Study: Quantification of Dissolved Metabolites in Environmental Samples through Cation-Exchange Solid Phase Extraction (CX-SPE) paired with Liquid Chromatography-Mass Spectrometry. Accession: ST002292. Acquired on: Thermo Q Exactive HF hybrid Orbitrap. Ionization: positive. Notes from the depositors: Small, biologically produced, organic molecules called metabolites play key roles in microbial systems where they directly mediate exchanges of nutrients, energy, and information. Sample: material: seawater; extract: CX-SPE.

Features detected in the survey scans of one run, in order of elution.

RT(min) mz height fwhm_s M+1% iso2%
14.40 126.970 4.2e4 44 - -
14.40 288.995 3.9e4 12 - -
14.40 269.950 2.4e4 13 - -
14.40 352.929 2.4e4 14 - -
14.40 289.987 1.8e4 11 - -
14.40 576.905 1.8e4 10 - -
14.40 393.291 1.4e4 9 - -
14.42 554.923 2.3e4 10 - -
14.43 682.029 3.8e4 12 - -
14.43 444.003 3.6e4 9 - -
14.43 542.915 2.2e4 12 - -
14.43 524.904 2.2e4 14 - -
14.43 213.094 2.2e4 26 - -
14.43 270.943 1.5e4 13 - -
14.45 262.939 8.5e4 12 - -
14.45 465.985 8.5e4 9 28 -
14.45 694.916 6.5e4 9 24 -
14.45 492.923 5.7e4 12 - -
14.45 486.915 5.1e4 10 - -
14.45 461.030 2.1e4 8 - -
14.45 296.045 2.0e4 8 - -
14.45 582.917 1.6e4 7 - -
14.45 514.905 1.6e4 9 - -
14.45 382.888 1.6e4 11 - -
14.45 344.932 1.5e4 13 - -
14.45 602.881 1.4e4 12 - -
14.46 126.078 2.3e4 86 - -
14.48 590.890 4.4e4 10 - -
14.48 578.002 2.2e4 16 - -
14.48 612.872 2.2e4 12 - -
14.50 388.896 6.6e4 16 - -
14.50 358.942 4.3e4 9 - -
14.50 380.924 3.7e4 11 - -
14.50 150.091 1.5e4 60 - -
14.53 486.864 1.4e4 12 - -
14.56 340.882 1.7e4 9 - -
14.58 130.958 1.5e4 5 - -
14.58 240.919 1.5e4 13 - -
14.59 202.934 1.4e4 9 - -
14.59 318.900 1.4e4 8 - -
